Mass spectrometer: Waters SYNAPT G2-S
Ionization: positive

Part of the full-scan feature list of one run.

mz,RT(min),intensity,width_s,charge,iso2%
459.0429,2.67,2.5e3,21,-,-
637.0918,2.67,2.4e3,21,-,-
575.1198,2.67,2.2e3,21,-,-
717.1367,2.67,2.1e3,17,-,-
619.0859,2.67,2.0e3,21,-,-
700.1258,2.67,1.9e3,21,-,-
288.9412,2.67,1.9e3,24,-,-
329.0028,2.67,1.8e3,17,-,-
639.0909,2.67,1.7e3,17,-,-
679.0954,2.67,1.5e3,46,-,-
233.0236,2.67,1.5e3,21,-,-
635.0499,2.67,1.5e3,21,-,-
205.0203,2.67,1.4e3,21,-,-
395.0259,2.67,1.4e3,17,-,-
197.0246,2.67,1.3e3,33,-,-
385.2804,2.67,1.3e3,17,-,-
460.0455,2.67,1.3e3,29,-,-
235.0127,2.67,1.2e3,24,-,-
331.0007,2.67,1.2e3,21,-,-
239.1025,2.67,1.2e3,55,-,-
723.0666,2.67,1.2e3,22,-,-
275.9927,2.67,1.1e3,21,-,-
193.0034,2.67,1.0e3,21,-,-
253.9731,2.67,9.9e2,21,-,-
199.0205,2.67,9.0e2,21,-,-
368.0049,2.67,8.8e2,17,-,-
176.9998,2.67,8.8e2,24,-,-
207.9675,2.67,8.6e2,21,-,-
245.9828,2.67,8.3e2,21,-,-
238.9693,2.67,7.3e2,21,-,-
135.0303,2.73,1.3e4,22,-,-
262.9854,2.73,9.0e3,25,1,-
174.0385,2.73,6.3e3,22,-,-
654.1820,2.73,6.1e3,21,1,-
174.9922,2.73,4.9e3,25,-,-
353.0393,2.73,4.5e3,29,-,-
328.0615,2.73,3.4e3,22,-,-
191.9724,2.73,3.3e3,33,-,-
627.0652,2.73,3.1e3,25,-,-
643.0992,2.73,3.0e3,21,-,-
429.6046,2.73,2.8e3,17,-,-
284.0973,2.73,2.5e3,29,-,-
612.0593,2.73,2.4e3,21,-,-
742.1984,2.73,2.0e3,25,-,-
596.1459,2.73,1.9e3,21,-,-
429.1096,2.73,1.6e3,17,-,-
665.0805,2.73,1.6e3,26,-,-
597.1438,2.73,1.4e3,17,-,-
597.1031,2.73,1.2e3,21,-,-
185.0981,2.73,1.1e3,21,-,-
680.0449,2.73,1.1e3,17,-,-
137.3434,2.73,9.9e2,17,-,-
265.0009,2.73,9.5e2,21,-,-
686.0599,2.73,8.8e2,17,-,-
405.0121,2.73,8.8e2,21,-,-
315.9785,2.73,8.1e2,21,-,-
764.1793,2.73,6.8e2,33,-,-
293.0454,2.73,5.8e2,24,-,-
140.0684,2.82,7.9e3,58,-,-
256.0961,2.82,3.2e3,17,-,-
510.1922,2.82,3.1e3,22,-,-
532.1736,2.82,2.4e3,29,-,-
601.0863,2.82,1.6e3,21,-,-
194.9805,2.82,1.0e3,21,-,-
367.0557,2.88,7.0e2,25,-,-
350.0823,2.96,5.7e3,16,-,-
370.0503,2.96,5.6e3,12,-,-
152.0707,2.96,3.2e3,16,-,-
500.2487,2.96,3.1e3,21,-,-
192.0651,2.96,3.0e3,12,-,-
511.7570,2.96,2.9e3,16,-,-
498.0924,2.96,2.8e3,29,-,-
392.0327,2.96,2.1e3,33,-,-
150.0550,2.96,1.3e3,17,-,-
520.0746,2.96,1.1e3,16,-,-
632.0702,3.02,1.3e4,17,1,-
626.0555,3.02,8.2e3,12,1,-
524.0547,3.02,7.6e3,17,1,-
365.1039,3.02,7.3e3,47,1,-
428.0341,3.02,6.6e3,21,-,-
203.0523,3.02,6.0e3,71,1,-
542.0649,3.02,5.5e3,17,-,-
389.1304,3.02,5.3e3,16,-,-
314.1830,3.02,5.3e3,17,-,-
139.0503,3.02,5.0e3,38,-,-
654.0520,3.02,4.9e3,17,-,-
664.0058,3.02,4.1e3,16,-,-
648.0388,3.02,3.8e3,21,1,-
642.0248,3.02,3.5e3,17,-,-
173.1282,3.02,2.8e3,21,-,-
385.7147,3.02,2.8e3,21,2,-
450.0161,3.02,2.8e3,21,-,-
663.0007,3.02,2.5e3,12,-,-
666.1273,3.02,2.3e3,24,-,-
297.1010,3.02,2.3e3,29,-,-
481.9522,3.02,2.3e3,24,-,-
372.0649,3.02,2.2e3,21,-,-
132.0476,3.02,1.9e3,95,-,-
247.1067,3.02,1.9e3,16,-,-
161.0323,3.02,1.8e3,36,-,-
347.0933,3.02,1.8e3,17,-,-
649.1018,3.02,1.7e3,24,-,-
671.1969,3.02,1.7e3,17,-,-
577.9722,3.02,1.3e3,29,-,-
292.2007,3.08,9.0e3,12,-,-
431.1386,3.08,8.9e3,16,-,-
439.2257,3.08,4.6e3,29,1,-
688.1098,3.08,2.1e3,33,-,-
216.0487,3.08,1.5e3,16,-,-
455.1966,3.08,1.3e3,21,-,-
580.3139,3.08,1.1e3,21,-,-
149.0600,3.16,8.6e3,17,-,-
175.0074,3.16,8.6e3,17,-,-
468.1304,3.16,7.7e3,16,-,-
407.0649,3.16,6.0e3,17,-,-
131.0494,3.16,5.7e3,17,-,-
204.0327,3.16,5.3e3,17,-,-
397.1091,3.16,5.0e3,17,-,-
226.0233,3.16,4.2e3,21,-,-
250.0382,3.16,3.5e3,17,-,-
119.0730,3.16,3.3e3,12,-,-
266.0104,3.16,3.1e3,17,-,-
272.0193,3.16,3.0e3,17,-,-
446.1483,3.16,2.7e3,16,-,-
121.0650,3.16,2.4e3,17,-,-
107.0494,3.16,2.1e3,17,-,-
220.0048,3.16,2.1e3,17,-,-
287.9918,3.16,1.9e3,17,-,-
387.2156,3.16,1.2e3,21,-,-
413.2629,3.16,8.6e2,24,-,-
328.6940,3.22,9.4e3,21,-,-
161.0709,3.22,7.2e3,17,-,-
593.1903,3.22,6.4e3,29,-,-
190.0449,3.22,4.8e3,17,-,-
631.1455,3.22,3.0e3,29,-,-
232.0823,3.22,2.9e3,22,-,-
252.6386,3.22,2.0e3,17,-,-
656.3798,3.22,1.6e3,21,-,-
339.6861,3.22,1.6e3,21,-,-
504.2655,3.22,1.5e3,21,-,-
377.1044,3.22,1.2e3,17,-,-
656.2574,3.30,4.4e3,26,-,-
310.1750,3.30,4.2e3,25,-,-
444.7511,3.30,4.1e3,12,-,-
668.1527,3.37,1.1e4,14,-,-
612.2952,3.37,9.4e3,25,1,-
486.0608,3.37,9.2e3,29,-,-
159.0917,3.37,9.1e3,21,-,-
143.0728,3.37,7.7e3,21,-,-
132.0810,3.37,7.1e3,21,-,-
142.0653,3.37,6.8e3,21,-,-
243.0434,3.37,6.1e3,26,-,-
252.0724,3.37,6.0e3,21,-,-
420.1555,3.37,5.8e3,21,-,-
634.2764,3.37,5.0e3,21,1,-
130.0655,3.37,4.3e3,21,-,-
160.0756,3.37,3.7e3,21,-,-
311.0300,3.37,3.6e3,21,-,-
117.0577,3.37,3.6e3,21,-,-
508.0426,3.37,3.3e3,21,-,-
115.0544,3.37,3.2e3,21,-,-
265.0337,3.37,2.9e3,16,-,-
205.0968,3.37,2.3e3,21,-,-
484.7520,3.37,2.1e3,21,-,-
214.0185,3.37,2.0e3,16,-,-
259.0153,3.37,1.9e3,16,-,-
117.0704,3.37,1.8e3,16,-,-
327.0026,3.37,1.8e3,16,-,-
355.1887,3.37,1.1e3,21,-,-
510.2562,3.37,7.6e2,47,-,-
401.2119,3.45,1.1e4,12,-,-
249.1339,3.45,8.2e3,21,-,-
452.2476,3.45,4.0e3,25,-,-
339.0537,3.45,3.1e3,21,-,-
514.7637,3.45,2.1e3,26,-,-
490.2270,3.45,1.7e3,26,-,-
425.2040,3.45,1.7e3,26,-,-
326.0554,3.45,1.5e3,42,-,-
351.6837,3.45,1.4e3,38,2,-
289.0484,3.45,1.1e3,16,-,-
124.0874,3.45,1.0e3,29,-,-
495.2517,3.45,9.2e2,29,-,-
487.2672,3.51,6.8e3,21,2,-
498.2556,3.51,5.3e3,21,2,-
557.2500,3.51,3.3e3,33,2,-
380.1934,3.51,2.4e3,38,-,-
186.1054,3.57,1.2e4,12,-,-
230.0953,3.57,6.6e3,16,-,-
301.0972,3.57,6.1e3,17,-,-
310.1271,3.57,4.4e3,16,-,-
521.2397,3.57,3.7e3,17,-,-
468.2429,3.57,3.6e3,34,1,-
127.0329,3.57,2.7e3,12,-,-
379.7048,3.57,1.9e3,33,-,-
363.1660,3.57,1.7e3,43,-,-
272.1700,3.57,1.5e3,75,-,-
191.9367,3.57,1.3e3,21,-,-
429.2347,3.57,8.9e2,33,-,-
127.0517,3.57,8.9e2,21,-,-
412.2463,3.65,8.9e3,29,-,-
280.1217,3.65,7.4e3,21,-,-
423.2366,3.65,4.1e3,29,-,-
157.0831,3.65,2.3e3,21,-,-
155.0815,3.65,9.4e2,66,-,-
438.7419,3.65,9.0e2,26,-,-
317.8524,3.65,8.9e2,26,-,-
276.1790,3.71,7.1e3,17,-,-
543.2859,3.71,3.3e3,22,-,-
427.7304,3.71,3.2e3,24,-,-
543.5342,3.71,1.6e3,29,-,-
363.1630,3.71,1.3e3,24,-,-
149.0230,3.71,1.1e3,88,-,-
434.7297,3.71,9.3e2,24,-,-
444.2454,3.71,7.4e2,21,-,-
180.0878,3.80,3.6e3,38,-,-
568.1343,3.80,3.1e3,29,-,-
440.7555,3.80,1.9e3,26,-,-
288.9206,3.80,1.4e3,50,-,-
426.1418,3.80,1.0e3,47,-,-
369.2183,3.80,9.1e2,33,-,-
477.0463,3.86,1.7e3,68,-,-
167.9169,3.86,1.5e3,127,-,-
164.9300,3.86,1.3e3,101,-,-
138.0538,3.86,1.2e3,17,-,-
306.6582,3.86,1.1e3,47,-,-
443.2233,3.86,1.0e3,17,-,-
151.9222,3.86,8.4e2,64,-,-
350.0745,3.94,2.5e3,21,-,-
846.0939,3.94,1.8e3,29,-,-
455.7620,3.94,1.7e3,29,-,-
427.2501,3.94,1.6e3,33,-,-
220.9339,3.94,1.5e3,38,-,-
602.8043,3.94,1.4e3,29,-,-
413.2639,3.94,1.3e3,17,-,-
110.0602,3.94,1.2e3,29,-,-
631.3182,3.94,9.6e2,21,-,-
398.1729,4.00,1.2e4,12,-,-
354.1829,4.00,1.1e4,12,-,-
436.1273,4.00,8.0e3,12,-,-
152.0707,4.00,4.7e3,33,-,-
638.3146,4.00,2.6e3,26,-,-
434.7394,4.00,1.6e3,17,2,-
446.2327,4.00,1.3e3,29,-,-
431.5310,4.00,1.0e3,33,-,-
360.1699,4.00,8.6e2,34,-,-
590.1169,4.06,1.2e4,26,-,-
202.1068,4.06,9.1e3,12,-,-
434.4673,4.06,3.9e3,17,-,-
520.6004,4.06,3.2e3,26,-,-
416.2201,4.06,2.3e3,21,-,-
407.2302,4.06,1.7e3,47,-,-
240.8832,4.06,1.5e3,43,-,-
492.2620,4.06,1.3e3,42,-,-
592.3198,4.06,1.1e3,29,-,-
501.2660,4.06,9.5e2,21,-,-
447.5025,4.06,7.7e2,33,-,-
230.0954,4.14,1.3e4,21,-,-
301.0972,4.14,9.7e3,33,-,-
520.9296,4.14,6.1e3,21,3,-
578.9532,4.14,5.9e3,17,3,-
127.0325,4.14,4.6e3,21,-,-
434.7157,4.14,3.5e3,17,-,-
245.0584,4.14,3.4e3,30,-,-
173.0804,4.14,2.9e3,26,-,-
412.5562,4.14,2.4e3,68,-,-
137.0596,4.14,2.4e3,26,-,-
430.2156,4.14,1.5e3,29,-,-
302.1950,4.20,1.0e4,29,-,-
229.1544,4.20,9.4e3,29,1,-
461.0805,4.20,4.3e3,63,-,-
251.1360,4.20,3.3e3,29,-,-
493.0176,4.20,2.1e3,59,-,-
825.1017,4.20,1.9e3,38,-,-
420.0392,4.20,1.9e3,54,-,-
439.5156,4.20,1.5e3,50,-,-
592.3100,4.20,1.4e3,43,-,-
484.2476,4.20,1.2e3,26,-,-
158.9635,4.20,8.1e2,34,-,-
830.1229,4.29,8.9e3,55,1,-
840.0759,4.29,5.8e3,50,1,-
839.0713,4.29,5.0e3,50,-,-
846.0873,4.29,2.7e3,38,-,-
382.7256,4.29,1.5e3,26,-,-
243.0436,4.35,1.2e4,17,-,-
130.0655,4.35,1.2e4,14,-,-
115.0545,4.35,1.0e4,14,-,-
160.0756,4.35,9.7e3,14,-,-
117.0574,4.35,9.3e3,14,-,-
824.1070,4.35,6.6e3,45,1,-
311.0299,4.35,6.0e3,14,-,-
265.0337,4.35,4.2e3,14,-,-
327.0026,4.35,4.2e3,14,-,-
259.0157,4.35,4.0e3,14,-,-
383.2302,4.35,1.6e3,38,-,-
330.2000,4.35,1.4e3,21,-,-
490.2515,4.35,1.1e3,80,-,-
457.1094,4.43,6.5e3,43,1,-
133.0858,4.43,5.5e3,16,-,-
479.0911,4.43,5.2e3,43,1,-
533.2758,4.43,3.9e3,16,-,-
614.2993,4.43,2.9e3,30,-,-
413.2643,4.43,1.3e3,17,-,-
571.2835,4.43,1.2e3,51,-,-
538.7792,4.43,1.2e3,33,-,-
581.8030,4.49,1.2e4,21,-,-
604.2893,4.49,7.5e3,33,-,-
475.2628,4.49,1.6e3,54,-,-
632.3245,4.49,1.4e3,38,-,-
271.1151,4.55,4.5e3,16,-,-
451.2283,4.55,3.1e3,25,-,-
510.2288,4.55,2.2e3,30,-,-
315.1074,4.55,2.0e3,17,-,-
557.2721,4.55,1.2e3,30,-,-
616.3021,4.55,1.2e3,30,-,-
510.2640,4.55,1.2e3,42,-,-
529.9446,4.64,9.3e3,17,3,-
572.7623,4.64,8.7e3,16,-,-
639.1989,4.64,5.5e3,21,1,-
573.2689,4.64,2.8e3,65,-,-
235.0589,4.64,2.1e3,42,-,-
516.2515,4.64,2.0e3,25,-,-
460.2525,4.64,1.4e3,42,-,-
422.2304,4.64,1.0e3,25,-,-
410.5659,4.70,1.3e4,17,-,-
276.1796,4.70,9.5e3,22,-,-
529.3218,4.70,8.1e3,17,-,-
521.2666,4.70,6.3e3,17,-,-
805.3986,4.70,3.8e3,22,-,-
639.3148,4.70,2.2e3,30,-,-
501.2646,4.70,1.3e3,22,-,-
341.1808,4.78,1.4e3,33,-,-
425.2348,4.78,1.4e3,68,-,-
497.1127,4.84,1.1e4,26,2,-
508.1040,4.84,7.1e3,26,2,-
428.0348,4.84,5.3e3,26,-,-
478.7803,4.84,4.0e3,17,-,-
653.3171,4.84,1.2e3,42,-,-
229.1540,4.93,7.3e3,38,-,-
116.0710,4.93,6.4e3,35,-,-
383.2084,4.93,5.4e3,17,-,-
519.0972,4.93,3.0e3,21,-,-
519.2637,4.93,2.4e3,30,-,-
537.2722,4.93,2.1e3,47,-,-
194.1172,4.93,2.0e3,299,-,-
529.2531,4.93,1.8e3,30,-,-
543.2795,4.93,1.4e3,51,-,-
551.7993,4.99,3.7e3,21,-,-
514.2889,4.99,3.2e3,35,-,-
670.3067,4.99,2.8e3,33,-,-
273.1174,4.99,2.7e3,21,-,-
114.0914,4.99,2.5e3,33,-,-
568.2934,4.99,2.2e3,35,-,-
288.9207,4.99,2.1e3,153,-,-
464.2481,4.99,2.0e3,30,-,-
516.0851,4.99,1.9e3,21,-,-
220.9340,4.99,1.8e3,171,-,-
723.3498,4.99,1.7e3,30,-,-
687.2659,5.05,1.1e4,21,-,-
132.1022,5.05,9.7e3,12,-,-
283.1254,5.05,9.3e3,12,-,-
347.2149,5.05,7.2e3,17,-,-
239.1482,5.05,6.8e3,17,-,-
637.3341,5.05,5.8e3,21,-,-
244.1174,5.05,5.3e3,12,-,-
507.2690,5.05,3.3e3,51,-,-
657.3067,5.05,3.2e3,30,-,-
415.2260,5.05,2.9e3,26,-,-
650.3116,5.05,1.9e3,25,-,-
555.2588,5.05,1.4e3,33,-,-
584.2947,5.05,1.0e3,38,-,-
525.2846,5.13,2.4e3,26,-,-
478.7642,5.13,1.8e3,30,-,-
326.2061,5.13,1.2e3,35,-,-
490.7444,5.19,5.1e3,21,2,-
657.3242,5.19,3.5e3,26,-,-
357.2129,5.19,3.0e3,47,-,-
646.2830,5.19,2.8e3,47,-,-
497.2533,5.19,2.0e3,30,-,-
213.1230,5.19,1.6e3,119,-,-
500.2540,5.19,1.4e3,72,-,-
147.0769,5.19,1.4e3,43,-,-
445.2258,5.19,1.3e3,60,-,-
664.3095,5.19,1.2e3,38,-,-
475.2506,5.28,2.4e3,77,-,-
571.3042,5.28,2.4e3,47,-,-
225.1091,5.28,1.4e3,63,-,-
575.2798,5.28,1.2e3,30,-,-
487.2547,5.34,3.4e3,21,-,-
593.3010,5.34,2.1e3,77,-,-
488.2485,5.34,1.5e3,77,-,-
446.1991,5.34,1.4e3,22,-,-
193.9298,5.34,1.2e3,26,-,-
658.8334,5.42,9.7e3,21,2,-
829.0918,5.42,7.8e3,12,-,-
498.2558,5.42,5.2e3,12,-,-
553.2557,5.42,2.5e3,51,-,-
158.0966,5.42,2.3e3,30,-,-
383.2272,5.42,2.3e3,42,-,-
438.2356,5.42,2.2e3,30,-,-
381.2082,5.42,2.1e3,25,-,-
